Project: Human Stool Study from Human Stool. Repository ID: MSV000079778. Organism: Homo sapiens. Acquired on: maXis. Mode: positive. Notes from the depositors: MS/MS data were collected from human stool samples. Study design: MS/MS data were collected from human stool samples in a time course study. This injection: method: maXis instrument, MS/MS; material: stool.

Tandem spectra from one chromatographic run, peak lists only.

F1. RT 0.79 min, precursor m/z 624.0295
strong (>30%): 622.029
medium (5-30%): 475.991 477.989 540.006 558.018
weak (<5%): 125.994 248.978 267.945 289.946 291.940 331.952 393.970 413.981 415.975 455.992 457.982 541.009 622.136 624.027

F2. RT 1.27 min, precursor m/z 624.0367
strong (>30%): 622.029
medium (5-30%): 393.971 455.988 540.002 558.016
weak (<5%): 125.990 289.948 290.925 291.936 309.951 311.949 349.969 351.963 373.966 415.974 475.994 477.987 541.005 624.032

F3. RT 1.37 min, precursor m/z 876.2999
strong (>30%): 109.028 126.055 163.058 188.091 198.077 240.087 258.099 276.105
medium (5-30%): 117.053 127.039 138.057 168.060 189.090 235.083 321.198 438.163 439.164 493.194 530.844 652.548 688.597 716.403

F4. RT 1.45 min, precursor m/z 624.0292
strong (>30%): 622.028
medium (5-30%): 393.968 475.994 477.989 540.005
weak (<5%): 289.939 290.928 331.955 332.940 413.973 415.974 455.986 520.012 558.014

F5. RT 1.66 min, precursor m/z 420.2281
strong (>30%): 295.144 296.145
medium (5-30%): 110.070 122.089 127.095 130.066 131.157 151.089 209.106 247.066 259.933 277.135 294.136 336.173 337.185 339.202 354.879 357.204 375.214 384.064 402.067 403.070

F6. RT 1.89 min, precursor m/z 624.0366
strong (>30%): 622.030
medium (5-30%): 393.973 475.991 477.987 540.008 558.016
weak (<5%): 144.081 177.114 246.924 269.944 270.126 270.977 280.149 287.949 331.955 352.030 411.978 413.985 415.974 455.986 541.004 622.136

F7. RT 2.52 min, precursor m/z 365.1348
strong (>30%): 365.137
medium (5-30%): 98.958 149.022 149.099 151.084 159.122 165.092 181.051 218.875 243.095 259.203 261.109 275.227 298.108 299.197 303.143 310.938 325.142 327.235 358.829 363.248 363.296

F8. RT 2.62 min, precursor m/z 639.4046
strong (>30%): 639.406
medium (5-30%): 133.060 144.077 188.099 210.125 301.143 323.251 359.218 365.133
weak (<5%): 133.086 168.106 230.108 235.784 312.201 313.273 357.215 361.267 362.922 454.900 492.047 493.520 519.596

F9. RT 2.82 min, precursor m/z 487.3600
strong (>30%): 487.361
medium (5-30%): 123.112 141.067 184.984 206.932 226.055 227.129 298.984 313.275 313.312 319.223 327.224 345.230 351.243 352.235 389.143 427.312 429.188 434.347 435.325 467.992 485.797

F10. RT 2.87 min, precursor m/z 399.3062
strong (>30%): 399.308
medium (5-30%): 100.955 115.961 136.081 137.094 147.116 151.992 170.997 178.090 183.002 184.076 188.998 213.047 229.042 246.120 271.091 272.077 284.307 294.788 315.932 384.227 397.157

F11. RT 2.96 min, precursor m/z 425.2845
strong (>30%): 425.284
medium (5-30%): 125.058 128.026 143.074 144.961 152.966 154.018 156.983 160.003 160.984 175.980 185.013 193.042 201.013 217.088 225.056 250.921 324.328 325.769 338.799 389.078 423.238

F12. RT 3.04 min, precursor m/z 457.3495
strong (>30%): 457.354
medium (5-30%): 116.982 156.008 161.071 166.061 184.890 198.998 201.157 205.015 220.038 241.199 248.127 256.137 289.127 316.972 321.233 326.315 327.199 338.199 369.263 455.108 455.313

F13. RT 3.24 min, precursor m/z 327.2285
strong (>30%): 327.226
medium (5-30%): 115.964 116.971 125.105 153.124 158.999 166.092 179.108 192.876 204.872 210.884 215.893 217.883 222.862 224.889 233.901 235.895 238.878 243.885 253.912 262.211 263.061

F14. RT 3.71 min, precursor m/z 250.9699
strong (>30%): 115.960 133.970
medium (5-30%): 97.934 97.974 113.965 114.961 116.960 117.962 127.981 131.981 146.897 152.947 153.023 162.877 166.922 177.918 179.052 180.903 206.901 228.898 229.855 230.935

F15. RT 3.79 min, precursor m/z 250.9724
strong (>30%): 115.959 133.970
medium (5-30%): 97.952 97.991 113.966 114.961 116.984 117.960 120.081 128.062 138.970 141.961 175.000 190.871 200.867 206.073 208.890 221.900 233.009 235.998 236.130 249.114

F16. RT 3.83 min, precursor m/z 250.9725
strong (>30%): 115.959 133.970
medium (5-30%): 97.932 97.991 113.964 114.961 116.959 117.958 129.977 131.975 134.975 137.963 138.967 166.982 180.903 185.932 206.996 207.886 229.967
weak (<5%): 110.883 195.859 233.882

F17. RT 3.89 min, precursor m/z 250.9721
strong (>30%): 113.965 115.960 133.970
medium (5-30%): 92.969 106.061 115.916 131.973 132.098 133.883 134.972 148.903 150.935 150.979 172.869 177.910 179.012 191.942 192.049 196.104 206.133 222.884 230.003

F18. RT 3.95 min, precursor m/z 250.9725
strong (>30%): 115.959 133.968
medium (5-30%): 99.009 113.963 116.962 117.960 132.088 132.978 151.970 163.904 167.918 184.933 184.957 206.970
weak (<5%): 99.985 136.969 139.016 186.933 192.913 194.066 211.950 230.890

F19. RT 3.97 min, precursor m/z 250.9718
strong (>30%): 115.959 133.971
medium (5-30%): 90.913 97.993 113.961 114.961 116.000 116.967 116.999 117.958 126.103 131.971 136.964 151.026 151.978 165.058 166.931 167.916 168.927 175.922 177.087 225.888

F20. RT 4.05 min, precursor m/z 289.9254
strong (>30%): 115.959 133.968
medium (5-30%): 71.939 113.963 131.972 134.973 141.959 151.018 151.975 157.888 172.858 173.871 190.870 190.891 201.886 207.027 208.886 213.829 219.908 226.892 227.958 255.928

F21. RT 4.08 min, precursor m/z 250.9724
strong (>30%): 115.959 133.967
medium (5-30%): 55.036 97.970 97.990 99.985 100.993 131.972 135.005 135.866 138.984 142.120 151.982 166.010 167.064 169.085 178.916 186.930 192.913 210.955 212.227 220.879

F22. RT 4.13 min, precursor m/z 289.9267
strong (>30%): 115.960 174.900
medium (5-30%): 111.892 113.965 131.968 133.969 134.991 148.088 156.890 157.900 169.918 172.955 177.976 188.005 190.873 192.919 209.949 227.956 231.838 233.009 244.095 275.340

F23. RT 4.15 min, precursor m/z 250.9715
strong (>30%): 115.960
medium (5-30%): 98.003 98.982 100.991 113.961 116.963 116.978 117.971 117.994 133.970 149.931 151.979 158.010 165.969 167.864 168.923 170.960 174.895 185.949 206.975 211.105 223.855

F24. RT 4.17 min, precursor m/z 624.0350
strong (>30%): 622.028
medium (5-30%): 477.992 540.002 558.017
weak (<5%): 311.941 331.956 393.971 395.960 413.976 455.985 475.993 476.981 540.064 541.007 621.661 624.032

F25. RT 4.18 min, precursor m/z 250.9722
strong (>30%): 113.963 115.958 133.969
medium (5-30%): 89.892 96.936 97.988 98.948 99.988 116.963 130.855 137.961 145.874 152.944 153.904 164.951 172.091 184.957 208.948 211.990 232.060 241.857 242.139

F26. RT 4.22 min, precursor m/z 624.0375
strong (>30%): 622.029
medium (5-30%): 477.993 540.005 558.021
weak (<5%): 287.943 289.944 291.942 309.955 331.953 371.976 373.961 393.971 413.971 415.971 455.988 475.996 541.002

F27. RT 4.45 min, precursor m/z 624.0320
strong (>30%): 622.029
medium (5-30%): 413.970 475.995 477.990 540.005
weak (<5%): 125.994 168.005 186.961 289.940 290.921 311.951 331.951 333.000 351.959 373.966 393.968 415.972 455.988 541.006 558.014 559.021 624.034

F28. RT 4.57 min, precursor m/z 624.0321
strong (>30%): 622.029
medium (5-30%): 477.989 540.008 558.013
weak (<5%): 168.005 245.937 291.934 329.954 351.958 373.966 393.974 411.978 413.983 415.969 455.991 475.997 541.015 624.032

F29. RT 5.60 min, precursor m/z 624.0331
strong (>30%): 622.029
medium (5-30%): 331.955 393.970 475.991 477.992 540.006 558.015
weak (<5%): 287.955 289.939 329.952 353.960 413.977 415.971 455.992 541.009 559.023 624.036

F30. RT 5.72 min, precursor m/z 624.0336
strong (>30%): 622.029
medium (5-30%): 455.994 477.994 540.005 558.016
weak (<5%): 125.993 177.110 289.940 331.948 393.969 395.964 413.979 415.967 457.981 475.995 478.993 541.008 624.037

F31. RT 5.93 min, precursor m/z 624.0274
strong (>30%): 622.029
medium (5-30%): 475.991 477.991 540.002 558.022
weak (<5%): 133.084 167.999 206.965 267.934 310.991 311.942 329.967 331.958 352.941 393.969 413.973 415.971 416.947 455.987 457.974 541.008 624.034

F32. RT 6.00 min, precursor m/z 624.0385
strong (>30%): 622.028
medium (5-30%): 475.990 477.989 540.004 558.015
weak (<5%): 102.070 124.001 133.087 177.106 290.930 331.953 393.977 413.984 415.970 455.987 456.990 457.985 478.985 494.012 520.957 541.001 621.838

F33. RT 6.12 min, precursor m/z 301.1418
strong (>30%): 97.990 105.065 106.084 112.992 116.959 119.049 138.092 164.986 188.890 208.977 215.142 224.862 256.261 258.270 284.296 285.848
medium (5-30%): 161.134 168.865 205.039 213.125 229.085 238.872

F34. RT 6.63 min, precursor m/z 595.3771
strong (>30%): 293.205 327.229 595.381
medium (5-30%): 51.971 111.054 172.992 184.055 236.249 238.125 268.014 280.279 284.951 285.035 291.219 301.139 304.037 317.150 321.119 321.239 323.241 324.240 327.258

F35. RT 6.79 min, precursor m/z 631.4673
strong (>30%): 327.229 328.233
medium (5-30%): 58.014 124.091 177.115 188.002 253.089 257.179 298.998 299.173 301.141 319.265 323.213 329.252 340.187 343.206 351.252 375.174 438.266 466.874 477.769 503.105

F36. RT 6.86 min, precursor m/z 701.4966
strong (>30%): 327.225 373.232
medium (5-30%): 184.073 325.218 327.284 328.231 341.285 352.249 371.161 371.224 371.259 372.265 373.289 374.236
weak (<5%): 183.034 323.268 339.275 349.790 351.250 375.239 375.320 416.321

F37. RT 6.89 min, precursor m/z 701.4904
strong (>30%): 327.227 373.230
medium (5-30%): 165.158 184.072 198.031 210.225 284.900 291.233 296.131 306.203 323.277 328.228 351.251 352.256 371.154 371.243 371.331 372.132 372.261 374.239 409.299 417.311

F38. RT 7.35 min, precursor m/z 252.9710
strong (>30%): 115.964 117.960
medium (5-30%): 98.962 100.951 109.930 116.968 116.992 118.957 119.081 133.860 135.111 135.972 140.982 147.113 157.063 170.998 175.992 192.992 195.103 207.888 208.891 222.119

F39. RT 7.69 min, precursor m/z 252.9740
strong (>30%): 115.960 117.962
medium (5-30%): 54.996 64.055 93.976 113.964 131.048 133.912 133.969 134.980 137.999 140.966 167.936 167.973 189.967 190.871 192.055 200.872 207.886 208.882 233.191 245.840

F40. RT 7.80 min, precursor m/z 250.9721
strong (>30%): 115.959 133.970
medium (5-30%): 97.992 113.965 114.967 116.963 117.957 132.976 143.081 146.985 150.935 165.003 184.925 184.943 190.881 191.136 205.010 206.973
weak (<5%): 110.989 131.976 192.952 206.901

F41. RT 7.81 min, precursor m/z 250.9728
strong (>30%): 115.960
medium (5-30%): 96.959 109.100 113.963 115.929 116.959 117.958 124.109 131.971 133.969 143.986 145.071 151.984 167.914 170.963 196.170
weak (<5%): 140.959 150.938 178.919 208.946 212.879 226.893

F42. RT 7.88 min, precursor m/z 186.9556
strong (>30%): 100.931 116.971 117.932 118.966 136.953
medium (5-30%): 89.938 98.980 99.970 100.112 100.958 113.959 118.943 126.965 127.973 130.952 133.949 135.942 143.952 145.083 152.949 162.905 163.950

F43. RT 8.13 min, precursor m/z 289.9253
strong (>30%): 115.959 133.970
medium (5-30%): 100.935 113.961 131.976 158.083 159.968 172.860 174.899 174.921 186.922 190.874 191.890 196.893 201.893 207.937 213.901 219.896 221.915 226.889 229.900 248.900

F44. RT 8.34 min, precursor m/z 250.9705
strong (>30%): 115.960
medium (5-30%): 99.988 113.964 116.004 117.997 133.968 143.005 149.070 151.988 153.892 155.909 166.915 167.917 170.930 170.960 178.919 188.963 203.940 207.001 226.899 240.919 242.898

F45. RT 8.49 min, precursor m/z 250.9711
strong (>30%): 115.959 133.973
medium (5-30%): 98.968 99.988 104.071 117.979 125.909 134.945 152.947 163.019 167.916 170.964 177.910 178.946 181.915 185.923 192.008 193.924 201.865 203.931 230.953 236.836

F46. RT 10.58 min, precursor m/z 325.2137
strong (>30%): 325.214
medium (5-30%): 120.090 147.116 149.021 150.023 167.016 171.122 176.167 178.996 188.155 194.992 214.984 215.180 219.228 227.037 235.931 241.200 241.892 254.124 265.203 277.210 285.182

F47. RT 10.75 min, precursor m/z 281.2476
strong (>30%): 149.023
medium (5-30%): 87.011 95.086 109.099 121.024 121.099 121.127 125.101 131.096 135.116 150.026 165.069 165.099 180.996 195.109 198.124 213.121 215.900 225.079 225.123 239.142 251.136

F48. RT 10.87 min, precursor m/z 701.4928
strong (>30%): 327.227 373.231
medium (5-30%): 184.073 328.230 351.247 371.166 371.193 371.251 373.313 374.236 374.353 375.229
weak (<5%): 199.871 213.059 227.031 290.203 309.223 311.191 351.345 372.246 377.266 416.329

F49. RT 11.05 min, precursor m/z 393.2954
strong (>30%): 149.023
medium (5-30%): 116.974 136.041 150.027 155.013 159.000 167.036 170.992 173.009 174.990 185.009 189.005 191.004 200.997 203.014 282.206 331.176 354.856 355.182 391.139 391.273 393.294

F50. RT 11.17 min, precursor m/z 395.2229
strong (>30%): 142.998 158.995 160.989 167.036 170.993 173.009 174.989 184.983 185.010 187.028 189.006 198.998 199.026 209.083 313.166
medium (5-30%): 116.979 155.039 169.027 177.003 195.066 213.040 349.187

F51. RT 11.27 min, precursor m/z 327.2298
strong (>30%): 210.885 327.230
medium (5-30%): 103.126 120.969 133.102 134.834 150.070 165.112 185.875 186.984 192.870 194.897 215.887 215.932 220.867 230.868 233.900 234.903 238.874 243.885 247.889 261.895

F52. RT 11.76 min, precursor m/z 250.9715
strong (>30%): 115.959 133.970
medium (5-30%): 98.964 111.967 113.965 116.965 117.961 118.970 124.042 134.971 137.959 152.979 156.995 157.990 164.974 165.015 165.153 168.920 185.928 205.924 213.875 222.908

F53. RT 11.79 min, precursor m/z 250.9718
strong (>30%): 115.960 133.969
medium (5-30%): 70.931 97.972 113.964 116.962 117.956 124.082 134.970 135.088 139.962 142.996 169.926 178.996 192.954 203.898 206.127 207.943 208.893 225.876 241.832 243.855

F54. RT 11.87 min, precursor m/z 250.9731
strong (>30%): 115.959 133.970
medium (5-30%): 113.965 116.965 117.962 123.113 137.960 144.911 149.933 179.883 187.044 189.015 190.008 203.878 203.931 206.892 208.893 208.947 209.926 221.919 224.897 226.953

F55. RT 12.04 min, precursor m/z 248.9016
strong (>30%): 115.960 133.969
medium (5-30%): 84.998 96.936 97.990 98.058 124.085 146.071 149.899 154.999 156.889 160.925 164.954 164.995 165.115 167.018 169.923 176.908 200.107 202.946 211.941 235.865

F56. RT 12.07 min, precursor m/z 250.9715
strong (>30%): 115.959
medium (5-30%): 89.078 97.989 113.963 115.930 117.960 129.071 131.089 131.996 133.970 149.948 156.915 167.919 170.888 170.959 173.007 183.077 193.973 226.929 226.950 229.090 237.120

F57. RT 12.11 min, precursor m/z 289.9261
strong (>30%): 115.960 133.970
medium (5-30%): 76.007 113.961 138.990 151.004 151.982 152.953 156.892 157.895 170.953 171.981 172.988 173.905 174.900 186.907 198.886 200.901 204.872 207.891 208.882 208.919

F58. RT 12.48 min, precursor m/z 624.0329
strong (>30%): 622.029
medium (5-30%): 477.985 540.005 558.013
weak (<5%): 206.976 292.926 349.957 351.964 373.957 393.974 413.979 415.972 455.984 457.991 475.992 478.982 541.010 624.038

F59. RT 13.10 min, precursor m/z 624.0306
strong (>30%): 622.028
medium (5-30%): 351.951 393.973 475.997 540.007 558.010
weak (<5%): 246.918 274.924 289.944 291.942 329.955 331.954 413.982 415.970 455.985 457.974 476.995 477.987 478.980 541.010 621.715 624.029

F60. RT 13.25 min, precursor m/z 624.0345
strong (>30%): 622.029
medium (5-30%): 393.968 475.987 477.989 540.003 541.003 558.023
weak (<5%): 245.936 287.946 289.945 331.956 349.961 394.990 413.978 415.975 455.992 457.977 622.146 624.027

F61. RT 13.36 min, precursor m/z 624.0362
strong (>30%): 622.029
medium (5-30%): 475.996 477.990 540.006
weak (<5%): 287.939 289.942 331.952 393.973 395.962 413.971 415.981 455.986 540.061 541.016 558.014 624.041

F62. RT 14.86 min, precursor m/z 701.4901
strong (>30%): 327.226 373.230
medium (5-30%): 184.076 328.230 351.247 371.160 371.254 374.234
weak (<5%): 201.064 245.207 255.135 284.816 293.202 301.322 323.230 329.235 352.249 371.222 372.216 372.249 374.321 629.478

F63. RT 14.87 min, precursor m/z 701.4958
strong (>30%): 327.226 373.231
medium (5-30%): 264.266 328.235 329.242 351.255 371.156 371.219 371.252 372.254 373.303 374.234 374.287 375.237 378.335
weak (<5%): 211.192 322.263 327.170 333.311 354.208 358.038 372.919
